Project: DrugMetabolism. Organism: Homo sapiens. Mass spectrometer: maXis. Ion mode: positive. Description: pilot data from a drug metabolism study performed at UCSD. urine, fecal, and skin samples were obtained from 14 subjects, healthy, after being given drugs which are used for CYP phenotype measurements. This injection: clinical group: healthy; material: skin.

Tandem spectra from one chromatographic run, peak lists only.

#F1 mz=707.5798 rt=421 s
707.5779 (100), 365.1369 (15), 283.2643 (12), 284.2697 (7), 227.1994 (6), 117.0868 (6), 175.1299 (6), 157.1207 (4), 108.0812 (3), 366.1407 (3), 704.4728 (3), 101.0903 (3), 99.1126 (2), 204.1539 (2), 705.5615 (2), 275.0424 (2), 291.2108 (2), 99.0767 (2)

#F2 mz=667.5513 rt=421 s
667.5486 (100), 608.3960 (16), 664.4567 (15), 552.3286 (13), 665.4637 (13), 227.2002 (10), 664.5577 (9), 665.5600 (8), 495.2551 (8), 551.3227 (5), 166.1225 (4), 663.5911 (4), 195.1489 (4), 283.2595 (3), 609.3696 (3), 311.2841 (3), 439.1829 (3), 336.2538 (3)

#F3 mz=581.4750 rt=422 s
581.4752 (100), 579.4968 (13), 411.3629 (7), 309.2764 (4), 412.3650 (3), 558.0225 (2), 312.2531 (1), 575.9465 (1), 229.2024 (1), 274.1633 (1), 187.1457 (1), 217.1000 (1), 157.1103 (1), 297.0600 (1), 183.0728 (1), 327.3192 (1), 547.4774 (1), 572.7831 (1)

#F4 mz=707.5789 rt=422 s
707.5787 (100), 365.1344 (7), 175.1300 (5), 283.2644 (5), 227.2025 (3), 284.2683 (3), 117.0869 (2), 255.2275 (2), 309.2825 (2), 87.0387 (2), 241.2169 (2), 233.1737 (2), 101.0940 (2), 310.2778 (1), 186.1253 (1), 705.5614 (1), 427.7892 (1), 366.1335 (1)

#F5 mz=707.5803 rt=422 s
707.5800 (100), 365.1349 (9), 366.1381 (4), 117.0884 (4), 283.2628 (3), 227.1991 (2), 175.1334 (2), 99.0785 (2), 233.1750 (2), 157.1220 (1), 255.2257 (1), 137.1029 (1), 113.1275 (1), 284.2674 (1), 310.2802 (1), 311.2857 (1), 438.2936 (1), 108.0808 (1)

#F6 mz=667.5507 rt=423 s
667.5468 (100), 664.5560 (21), 552.3308 (19), 608.3972 (18), 664.4526 (16), 665.5557 (14), 665.5761 (14), 496.2784 (11), 439.2184 (10), 495.2654 (9), 665.4254 (7), 286.2800 (7), 553.3319 (6), 227.1950 (6), 327.0696 (6), 663.5652 (6), 384.1439 (6), 663.4396 (5)

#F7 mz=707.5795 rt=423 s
707.5793 (100), 365.1358 (6), 108.0819 (3), 175.1299 (3), 117.0860 (3), 284.2663 (3), 283.2663 (2), 255.2316 (2), 366.1415 (2), 99.0779 (1), 705.6288 (1), 309.2787 (1), 115.0714 (1), 204.1554 (1), 447.2920 (1), 137.1040 (1), 705.5732 (1), 166.1272 (1)

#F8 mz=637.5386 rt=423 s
637.5391 (100), 635.5212 (8), 283.2587 (4), 423.3694 (3), 272.2729 (3), 635.4728 (3), 99.0384 (2), 635.3358 (2), 338.2197 (2), 171.0889 (2), 490.5083 (2), 365.1392 (2), 599.5302 (2), 285.0210 (2), 293.2009 (2), 468.4823 (2), 604.5898 (2), 635.4371 (2)

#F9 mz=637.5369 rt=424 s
637.5375 (100), 635.5190 (6), 309.2785 (5), 261.2215 (2), 635.5705 (2), 283.2592 (2), 353.2669 (2), 635.3933 (2), 285.2653 (2), 325.1978 (2), 311.2869 (2), 634.4530 (2), 634.5618 (1), 147.1183 (1), 181.1227 (1), 337.1431 (1), 309.1477 (1), 405.3621 (1)

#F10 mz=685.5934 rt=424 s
682.5670 (100), 309.2796 (56), 683.5616 (34), 310.2818 (23), 681.5603 (21), 175.1301 (10), 117.0885 (8), 108.0823 (6), 87.0372 (4), 233.1725 (4), 115.0715 (4), 683.4322 (4)

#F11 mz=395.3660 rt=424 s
395.3709 (100), 159.1160 (23), 145.0999 (18), 83.0818 (17), 247.2412 (14), 393.3582 (12), 97.0984 (12), 95.0804 (11), 157.0994 (11), 173.1353 (11), 146.1051 (10), 199.1517 (10), 133.0977 (9), 275.2834 (9), 253.1973 (9), 143.0881 (8), 241.2012 (8), 251.0602 (8)

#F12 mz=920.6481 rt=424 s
917.6929 (100), 917.1185 (79), 918.6822 (49), 101.0935 (42), 175.1320 (39), 917.6300 (39), 916.6137 (32), 679.4566 (32), 157.1198 (29), 215.1388 (27), 677.4479 (20), 563.3763 (20), 87.0356 (18), 186.1185 (17), 614.5117 (17), 737.5125 (17), 282.1931 (17), 622.4172 (17)

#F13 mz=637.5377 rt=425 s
637.5382 (100), 635.5254 (5), 176.1359 (1), 423.3650 (1), 481.2325 (1), 267.1589 (1), 208.1282 (1), 227.1987 (1), 622.6188 (1), 354.2727 (1), 339.2678 (1), 357.1943 (1), 618.5114 (1), 399.3583 (1), 484.8340 (1), 635.4554 (1), 468.3405 (1), 490.1736 (1)

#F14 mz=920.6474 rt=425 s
917.6837 (100), 917.1212 (58), 918.6928 (51), 916.6194 (50), 117.0872 (42), 101.0905 (35), 175.1307 (34), 331.2244 (31), 302.2093 (31), 273.1859 (28), 235.1595 (27), 389.2641 (27), 505.3541 (25), 447.2993 (24), 621.4337 (24), 157.1205 (23), 853.5870 (22), 186.1227 (22)

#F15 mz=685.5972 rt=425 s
682.5676 (100), 309.2809 (96), 683.5698 (35), 310.2840 (19), 681.5576 (17), 117.0878 (10), 175.1323 (9), 108.0812 (5), 625.3792 (4), 685.5891 (4), 683.4159 (3)

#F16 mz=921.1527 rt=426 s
917.6897 (100), 917.6273 (46), 918.7052 (34), 233.1706 (31), 917.1201 (29), 273.1873 (23), 101.0915 (20), 918.1396 (20), 737.4993 (19), 175.1283 (19), 795.5428 (18), 244.1671 (18), 360.2487 (15), 302.7106 (15), 186.1244 (14), 117.0892 (14), 243.1545 (14), 447.3011 (13)

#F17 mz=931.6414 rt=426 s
931.6406 (100), 929.6691 (17), 928.6511 (8), 929.1679 (7), 101.0901 (5), 679.4548 (5), 215.1436 (4), 360.2494 (4), 853.5912 (4), 928.1607 (4), 648.3987 (3), 365.1532 (3), 505.3291 (3), 349.2568 (3), 252.1513 (3), 737.5247 (3), 302.2223 (3), 677.4413 (3)

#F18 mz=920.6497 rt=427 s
917.6862 (100), 918.6904 (83), 917.1183 (58), 117.0874 (47), 244.1675 (44), 916.6059 (39), 917.6338 (39), 302.2117 (29), 679.4601 (29), 215.1470 (28), 273.1866 (26), 621.4183 (24), 795.5465 (22), 175.1314 (22), 737.5060 (22), 563.3863 (20), 853.5946 (20), 186.1211 (19)

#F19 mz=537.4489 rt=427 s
537.4484 (100), 282.2753 (7), 489.8075 (6), 535.4608 (4), 535.3254 (3), 127.1106 (2), 155.1031 (2), 219.0940 (2), 355.2548 (2), 325.2495 (2), 300.2896 (2), 534.3521 (2), 534.4171 (2), 237.2194 (2), 479.8839 (2), 234.0692 (2), 535.4127 (2), 535.5098 (2)

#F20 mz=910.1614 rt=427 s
175.1305 (100), 137.1058 (92), 233.1729 (80), 115.0728 (53), 204.1554 (51), 117.0889 (48), 157.1224 (47), 195.1471 (35), 262.1955 (28), 99.0774 (27), 258.1675 (26), 242.1830 (24), 349.2613 (24), 407.3003 (22), 101.0923 (20), 173.1134 (19), 177.1361 (19), 291.2181 (18)

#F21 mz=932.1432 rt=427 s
932.1444 (100), 929.6693 (16), 929.1644 (13), 930.6300 (11), 930.1564 (9), 157.0983 (6), 447.2953 (4), 157.1166 (4), 737.4963 (4), 563.3685 (3), 117.0873 (3), 921.6528 (3), 389.2698 (3), 680.4534 (3), 87.0347 (3), 928.6636 (3), 924.2325 (2), 862.2349 (2)

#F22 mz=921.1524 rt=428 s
917.6920 (100), 273.1830 (100), 244.1649 (87), 117.0877 (76), 206.1377 (72), 302.2016 (66), 215.1458 (65), 101.0916 (64), 917.1176 (61), 186.1240 (60), 918.6958 (60), 175.1290 (58), 157.1198 (54), 331.2326 (54), 737.4965 (53), 447.3048 (35), 917.6253 (35), 621.4327 (34)

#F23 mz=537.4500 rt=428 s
537.4500 (100), 282.2787 (11), 535.4574 (5), 426.8046 (4), 283.2759 (3), 299.3150 (3), 281.2953 (3), 265.2641 (2), 301.2993 (2), 300.2924 (2), 297.3096 (2), 502.5035 (2), 489.8108 (2), 284.2628 (2), 519.3865 (2), 344.3613 (2), 379.8056 (2), 490.8191 (2)

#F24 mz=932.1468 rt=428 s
932.1453 (100), 929.6718 (16), 929.1638 (12), 930.1658 (8), 117.0890 (3), 795.5359 (3), 273.1853 (3), 563.3807 (2), 853.5925 (2), 215.1505 (2), 99.0721 (2), 115.0736 (2), 137.1072 (2), 621.4160 (2), 175.1309 (2), 679.4529 (2), 302.2051 (2), 186.1220 (2)

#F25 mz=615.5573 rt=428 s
283.2618 (100), 284.2640 (24), 108.0822 (10), 166.1261 (9), 285.2682 (7), 115.0720 (7), 117.0879 (5), 186.1202 (5), 137.1026 (5), 227.2002 (4), 195.8006 (4), 297.2806 (3)

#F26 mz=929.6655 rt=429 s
929.6613 (100), 795.5427 (56), 925.6854 (44), 186.1241 (43), 273.2017 (29), 166.1266 (27), 505.3400 (24), 244.1637 (23), 926.6270 (23), 175.1219 (22), 215.1438 (22), 339.2199 (22), 332.7333 (21), 234.1803 (19), 621.4213 (18), 157.1174 (18), 679.4675 (18), 215.1644 (17)

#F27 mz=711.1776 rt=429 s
707.5798 (100), 708.5844 (80), 709.5833 (22), 166.1247 (5), 707.4982 (4), 117.0856 (4), 365.1347 (3), 87.0380 (3), 175.1317 (3)

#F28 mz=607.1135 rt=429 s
117.0878 (100), 605.5153 (90), 108.0820 (44), 175.1306 (35), 137.1085 (33), 233.1737 (33), 166.1265 (33), 99.0789 (28), 425.3119 (20), 157.1189 (17), 367.2689 (14), 115.0734 (14), 101.0665 (13), 533.4589 (12), 407.3748 (12), 353.3295 (11), 539.9592 (11), 604.4846 (10)

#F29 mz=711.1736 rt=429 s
707.5786 (100), 708.5815 (63), 709.5838 (27), 117.0891 (7), 365.1313 (6), 166.1261 (5), 108.0835 (5), 175.1303 (4), 224.1726 (3), 186.1258 (3)

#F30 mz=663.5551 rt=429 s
663.5521 (100), 607.3930 (12), 283.2673 (9), 661.4902 (7), 551.3207 (6), 496.2764 (6), 284.2674 (5), 608.4032 (5), 255.2347 (5), 439.1976 (5), 552.3312 (5), 495.2688 (4), 227.2000 (3), 191.1773 (3), 365.1346 (3), 309.2802 (3), 195.0705 (2), 311.2956 (2)

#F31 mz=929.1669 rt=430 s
929.1690 (100), 563.3812 (52), 186.1239 (43), 795.5479 (39), 175.1288 (36), 679.4620 (31), 389.2532 (30), 447.2944 (27), 621.4109 (27), 273.1894 (24), 911.6402 (21), 925.6822 (21), 157.0977 (20), 926.6773 (19), 927.1783 (19), 737.5056 (18), 432.3202 (16), 924.8234 (16)

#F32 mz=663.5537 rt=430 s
663.5516 (100), 607.3949 (18), 284.2647 (7), 551.3221 (7), 283.2698 (6), 495.2664 (6), 608.3939 (6), 255.2250 (6), 552.3263 (4), 661.5427 (3), 661.4893 (3), 311.2843 (3), 439.2073 (2), 660.6111 (2), 201.1670 (2), 135.1170 (2), 534.3242 (2), 577.9607 (2)

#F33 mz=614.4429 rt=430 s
283.2648 (100), 284.2663 (16), 611.5235 (13), 137.1060 (13), 117.0884 (11), 108.0804 (8), 166.1260 (8), 215.1399 (7), 217.1034 (5), 195.1216 (4), 233.1687 (4), 447.2981 (4), 186.1238 (4), 175.1269 (3), 196.1412 (3), 425.3454 (3)

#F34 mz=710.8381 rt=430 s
707.5807 (100), 708.5817 (44), 175.1300 (5), 108.0819 (5), 365.1375 (5), 117.0855 (5), 195.1514 (3)

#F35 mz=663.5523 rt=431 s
663.5540 (100), 607.3948 (9), 283.2616 (8), 255.2317 (8), 551.3295 (6), 495.2626 (5), 284.2643 (4), 309.2846 (3), 608.3995 (3), 496.2638 (2), 439.2197 (2), 310.2882 (2), 117.0870 (2), 328.9015 (2), 255.1104 (1), 429.0859 (1), 227.1999 (1), 175.1306 (1)

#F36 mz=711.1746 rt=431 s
707.5793 (100), 708.5853 (73), 709.5823 (32), 175.1315 (10), 108.0811 (9), 117.0879 (7), 291.2251 (6), 137.1037 (5), 365.1365 (5), 157.1208 (5), 186.1204 (5), 707.4954 (4), 195.1466 (4), 505.3412 (3), 215.1421 (3)

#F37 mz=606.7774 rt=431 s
117.0864 (100), 108.0830 (80), 175.1311 (69), 233.1728 (49), 87.0401 (45), 137.1019 (27), 350.3026 (25), 99.0778 (22), 291.2139 (19), 115.0714 (18), 166.1236 (18), 425.3070 (15), 251.2341 (13), 367.2721 (13), 204.1534 (13), 326.3030 (13), 604.8907 (13), 386.7261 (12)

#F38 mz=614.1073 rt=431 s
283.2635 (100), 284.2667 (26), 117.0885 (14), 81.0270 (11), 215.1501 (11), 108.0825 (11), 175.1323 (10), 233.1734 (8), 255.2324 (7), 137.0995 (7), 166.1267 (7), 195.1500 (7), 389.2735 (7), 195.7987 (7), 157.1243 (6), 101.0948 (5), 244.1663 (4), 186.1214 (4)

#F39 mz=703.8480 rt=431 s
309.2801 (100), 115.0714 (50), 117.0865 (47), 137.1032 (42), 233.1757 (40), 365.1385 (40), 175.1296 (35), 283.2625 (29), 310.2813 (26), 108.0845 (22), 166.1241 (16), 87.0420 (12), 234.1763 (10), 407.2902 (10), 701.5408 (10), 224.1721 (10), 255.2350 (10), 269.2464 (9)

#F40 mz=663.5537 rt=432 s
663.5526 (100), 283.2648 (6), 284.2659 (5), 607.3864 (5), 551.3377 (4), 255.2356 (4), 383.1363 (3), 203.0160 (3), 495.2656 (2), 269.2513 (2), 608.4106 (2), 309.2759 (2), 426.3860 (2), 661.5302 (2), 311.2879 (1), 327.0760 (1), 324.1674 (1), 552.3137 (1)

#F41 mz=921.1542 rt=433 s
186.1218 (100), 175.1298 (93), 795.5478 (92), 244.1651 (78), 215.1459 (78), 273.1872 (76), 331.2281 (75), 389.2556 (73), 679.4600 (67), 233.1759 (63), 737.5062 (60), 447.2921 (52), 159.1359 (52), 563.3752 (51), 117.0893 (50), 99.0777 (49), 302.2109 (48), 505.3403 (44)

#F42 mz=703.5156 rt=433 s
309.2792 (100), 117.0872 (78), 175.1310 (75), 365.1364 (42), 137.1069 (34), 233.1708 (29), 99.0771 (28), 310.2814 (28), 115.0731 (25), 291.2188 (25), 108.0829 (21), 309.2281 (14), 176.1339 (13), 700.4748 (12), 83.0804 (10), 166.1217 (9), 700.5568 (9), 283.2627 (9)

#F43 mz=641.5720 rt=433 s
638.5433 (100), 309.2793 (65), 639.5228 (46), 637.5391 (17), 310.2825 (16), 638.4645 (6), 307.2628 (3)

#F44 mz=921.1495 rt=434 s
175.1327 (100), 215.1442 (94), 186.1230 (78), 117.0870 (66), 244.1657 (65), 505.3360 (65), 795.5497 (65), 679.4547 (64), 621.4155 (63), 389.2518 (55), 233.1772 (54), 447.2979 (45), 738.5062 (43), 360.2517 (41), 737.4984 (40), 853.5748 (39), 101.0910 (38), 273.1825 (36)

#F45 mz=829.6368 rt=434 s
829.6425 (100), 827.6622 (16), 828.0847 (7), 323.9153 (6), 825.6797 (6), 505.3315 (6), 117.0857 (5), 309.2814 (5), 253.1895 (5), 331.2441 (5), 458.2577 (5), 826.6777 (5), 200.0922 (4), 557.3950 (4), 824.6862 (4), 157.1228 (4), 422.1664 (4), 91.0453 (4)

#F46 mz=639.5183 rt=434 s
637.5371 (100), 309.2784 (18), 639.5260 (18), 310.2841 (3)

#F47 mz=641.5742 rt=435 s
638.5415 (100), 309.2787 (76), 639.5204 (45), 310.2866 (12), 637.5433 (11), 459.3677 (4), 639.6105 (4), 325.2007 (4), 337.0945 (3), 113.1264 (3)

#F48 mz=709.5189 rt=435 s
707.5772 (100), 365.1342 (27), 166.1261 (14), 108.0820 (11), 215.1475 (11), 175.1323 (9), 273.1881 (8), 707.4988 (8), 137.1038 (8), 366.1400 (7), 117.0887 (7), 186.1220 (6), 157.1218 (5), 291.2213 (5), 204.1540 (5), 101.0928 (4), 196.1333 (4), 244.1690 (4)

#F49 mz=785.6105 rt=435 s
785.6121 (100), 783.6283 (34), 233.1750 (10), 117.0849 (10), 175.1377 (6), 783.8677 (5), 157.1190 (5), 783.1938 (5), 115.0715 (4), 166.1242 (4), 108.0814 (4), 273.1938 (4), 259.8510 (4), 781.6500 (4), 99.0723 (4), 563.3802 (4), 137.1029 (3), 101.0939 (3)

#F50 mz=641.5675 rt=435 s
638.5413 (100), 309.2789 (65), 639.5255 (44), 310.2866 (29), 637.5369 (11), 639.4572 (4), 283.2696 (3)

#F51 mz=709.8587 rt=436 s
707.5778 (100), 365.1345 (43), 166.1268 (18), 175.1319 (12), 366.1404 (12), 707.4896 (11), 117.0882 (10), 195.1492 (9), 233.1745 (9), 389.2513 (9), 157.1171 (9), 215.1572 (9), 505.3332 (9), 115.0708 (7), 137.1035 (6), 186.1201 (6), 101.0938 (6), 427.3040 (6)

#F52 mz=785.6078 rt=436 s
785.6129 (100), 783.6301 (28), 117.0874 (14), 175.1313 (10), 233.1724 (10), 166.1276 (10), 157.1195 (8), 108.0833 (8), 255.2317 (7), 783.8680 (7), 781.6132 (6), 256.2364 (5), 782.5672 (5), 195.8002 (5), 273.1866 (4), 87.0399 (4), 783.5741 (4), 353.3020 (4)

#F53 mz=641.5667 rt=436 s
309.2781 (100), 638.5403 (74), 639.5286 (47), 310.2824 (24), 637.5373 (13), 639.4633 (7), 638.4600 (5), 496.3471 (4), 603.5851 (4), 337.1082 (3), 307.2708 (3), 638.1807 (3)

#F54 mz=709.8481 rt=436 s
707.5801 (100), 365.1336 (32), 137.1048 (30), 175.1294 (24), 108.0826 (24), 233.1712 (22), 166.1243 (16), 195.1484 (15), 117.0919 (13), 87.0393 (11), 707.5013 (10), 679.4529 (10), 115.0717 (9), 157.1209 (9), 235.1632 (8), 505.3343 (8), 447.2927 (7), 101.0919 (7)

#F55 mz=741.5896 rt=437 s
741.5883 (100), 739.6088 (38), 309.2772 (18), 433.2993 (7), 117.0880 (7), 320.2398 (6), 461.3525 (6), 739.5405 (6), 305.8708 (6), 173.1140 (6), 283.2596 (6), 281.2466 (6), 291.7227 (6), 115.0739 (6), 737.6181 (6), 407.2953 (5), 434.2950 (5), 185.1561 (5)

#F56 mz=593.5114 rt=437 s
593.5135 (100), 591.5087 (7), 283.1957 (5), 151.0945 (5), 410.4009 (5), 161.1329 (4), 224.9523 (4), 99.0784 (4), 412.3883 (4), 251.2407 (4), 132.1001 (4), 177.1222 (4), 433.3084 (3), 252.2263 (3), 350.3012 (3), 360.2822 (3), 591.4235 (3), 184.9736 (3)

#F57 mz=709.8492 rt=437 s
707.5762 (100), 365.1353 (60), 108.0827 (28), 175.1329 (25), 137.1032 (24), 233.1755 (19), 166.1263 (16), 215.1450 (14), 186.1250 (14), 679.4642 (13), 366.1351 (13), 389.2531 (13), 195.1471 (12), 117.0976 (11), 707.4767 (11), 621.4149 (11), 195.8006 (11), 117.0869 (11)

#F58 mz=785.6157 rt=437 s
785.6089 (100), 783.6307 (29), 117.0869 (17), 783.5345 (11), 233.1740 (8), 175.1312 (8), 195.1522 (7), 157.1185 (7), 256.2392 (6), 253.8462 (5), 101.0908 (5), 783.1934 (5), 783.8659 (5), 781.6968 (4), 283.2630 (4), 273.1923 (4), 244.1682 (4), 108.0877 (4)

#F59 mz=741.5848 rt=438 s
741.5883 (100), 739.6025 (41), 117.0899 (14), 233.1743 (13), 309.2792 (11), 433.2999 (8), 737.5013 (8), 166.1262 (7), 204.1535 (6), 115.0703 (6), 738.6395 (5), 738.5842 (5), 331.2366 (5), 461.3559 (4), 175.1315 (4), 283.2609 (4), 108.0823 (4), 99.0731 (4)

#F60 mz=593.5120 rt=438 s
593.5097 (100), 433.2991 (4), 413.3820 (4), 108.0733 (4), 163.1046 (4), 455.9927 (4), 591.4914 (4), 315.2959 (4), 167.1311 (4), 98.0943 (4), 217.0685 (4), 203.0111 (3), 431.2751 (3), 515.3664 (3), 136.1184 (3), 309.1588 (3), 378.2039 (3), 413.0090 (3)

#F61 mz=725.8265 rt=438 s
725.8295 (100), 117.0872 (32), 663.4531 (26), 175.1312 (20), 99.0762 (19), 137.1031 (15), 349.2534 (15), 115.0750 (12), 291.2136 (11), 290.8389 (11), 607.3922 (10), 722.6031 (10), 664.4573 (10), 723.4600 (10), 133.0836 (9), 157.1215 (8), 722.5541 (8), 724.1912 (8)

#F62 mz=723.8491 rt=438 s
721.5882 (100), 663.4525 (83), 175.1301 (46), 255.2326 (38), 155.0777 (37), 99.0729 (33), 117.0907 (33), 467.3131 (31), 202.0940 (30), 319.6811 (29), 551.3331 (29), 193.7702 (26), 664.4635 (25), 176.1360 (24), 552.3290 (22), 607.3915 (22), 685.4280 (22), 554.3738 (22)

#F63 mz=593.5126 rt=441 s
593.5139 (100), 310.3285 (4), 309.2838 (4), 589.4714 (3), 591.4828 (3), 344.9736 (3), 238.1442 (3), 203.1786 (2), 122.0610 (2), 97.0971 (2), 265.2523 (2), 389.1911 (2), 127.1515 (2), 147.0156 (2), 515.4312 (2), 574.4537 (2), 375.2022 (2), 337.3053 (2)

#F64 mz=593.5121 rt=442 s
593.5126 (100), 590.4443 (4), 123.1172 (3), 310.3100 (3), 175.1454 (2), 272.1921 (2), 281.1105 (2), 395.3640 (2), 458.2556 (2), 327.3093 (2), 350.2624 (2), 467.3412 (2), 247.8270 (2), 323.2973 (2), 328.3122 (2), 394.3666 (2), 194.0247 (2), 143.0831 (2)

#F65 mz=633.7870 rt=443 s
283.2651 (100), 108.0802 (76), 631.4245 (58), 284.2655 (51), 253.8424 (37), 117.0870 (34), 621.4208 (30), 563.3713 (26), 175.1317 (25), 571.5282 (25), 157.1169 (24), 215.1505 (22), 206.1448 (20), 447.3004 (20), 195.8037 (20), 328.0418 (20), 346.3152 (19), 427.7955 (18)

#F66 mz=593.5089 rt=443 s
593.5128 (100), 309.2773 (5), 252.9069 (4), 407.3640 (3), 215.1531 (3), 83.0456 (2), 539.4385 (2), 309.3096 (2), 572.7087 (2), 310.3046 (2), 419.3202 (2), 174.1567 (2), 551.0969 (2), 239.0255 (2), 107.0779 (2), 159.1104 (2), 299.0910 (2), 357.1005 (2)

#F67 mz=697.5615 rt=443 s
697.5585 (100), 695.5859 (31), 676.4298 (4), 694.5286 (4), 694.5630 (3), 176.1565 (3), 309.2792 (3), 175.1383 (3), 304.1831 (3), 198.0717 (3), 583.3973 (3), 695.4802 (3), 695.4230 (2), 195.8039 (2), 648.1010 (2), 123.0364 (2), 695.2272 (2), 328.2498 (2)

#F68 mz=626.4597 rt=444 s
623.0309 (100), 624.0330 (23), 175.1296 (12), 137.1039 (9), 117.0878 (9), 108.0822 (8), 166.1261 (7), 541.0111 (6), 87.0382 (5), 195.1473 (5), 115.0719 (5), 247.9330 (5), 622.0233 (5), 289.9397 (4), 233.1795 (3), 414.9775 (3), 539.9981 (3)

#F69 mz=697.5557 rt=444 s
697.5567 (100), 695.5861 (25), 175.1329 (4), 695.4597 (4), 309.2639 (3), 199.0390 (3), 337.0902 (3), 343.1973 (3), 151.1178 (3), 297.3500 (3), 194.9876 (3), 145.1042 (3), 287.0518 (3), 445.1678 (3), 612.4115 (3), 110.0998 (2), 381.1094 (2), 125.0659 (2)

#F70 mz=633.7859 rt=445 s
108.0828 (100), 117.0870 (78), 99.0755 (65), 137.1038 (56), 447.2911 (53), 283.2643 (53), 175.1317 (45), 233.1751 (45), 195.1449 (45), 186.1204 (44), 87.0402 (40), 166.1196 (37), 196.1410 (34), 215.1540 (29), 81.0259 (27), 115.0679 (27), 631.4386 (26), 273.1805 (26)

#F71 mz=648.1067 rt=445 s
337.1054 (100), 648.1088 (49), 338.1078 (11), 186.1217 (4), 215.1398 (4), 414.7579 (4), 387.2342 (4), 389.2556 (3), 347.7017 (3)

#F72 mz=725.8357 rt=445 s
725.8325 (100), 722.6069 (13), 157.1086 (12), 723.6105 (11), 166.1242 (11), 233.1742 (10), 101.0882 (8), 175.1300 (7), 722.5658 (7), 203.1827 (7), 685.4385 (7), 83.0802 (6), 261.1313 (6), 495.2638 (6), 723.5698 (6), 255.1798 (6), 724.1670 (5), 117.0900 (5)

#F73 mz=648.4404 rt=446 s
337.1044 (100), 648.4391 (57), 338.1087 (11), 117.0893 (4), 166.1237 (4)

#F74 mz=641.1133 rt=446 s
637.5374 (100), 638.5421 (72), 467.3092 (48), 639.5411 (37), 337.1061 (25), 342.2227 (24), 273.1855 (23), 438.2838 (22), 447.2873 (20), 247.8299 (20), 638.4557 (18), 638.9480 (18), 117.0905 (17), 563.3693 (17), 409.2626 (17), 438.7948 (15), 81.0246 (14), 267.1757 (14)
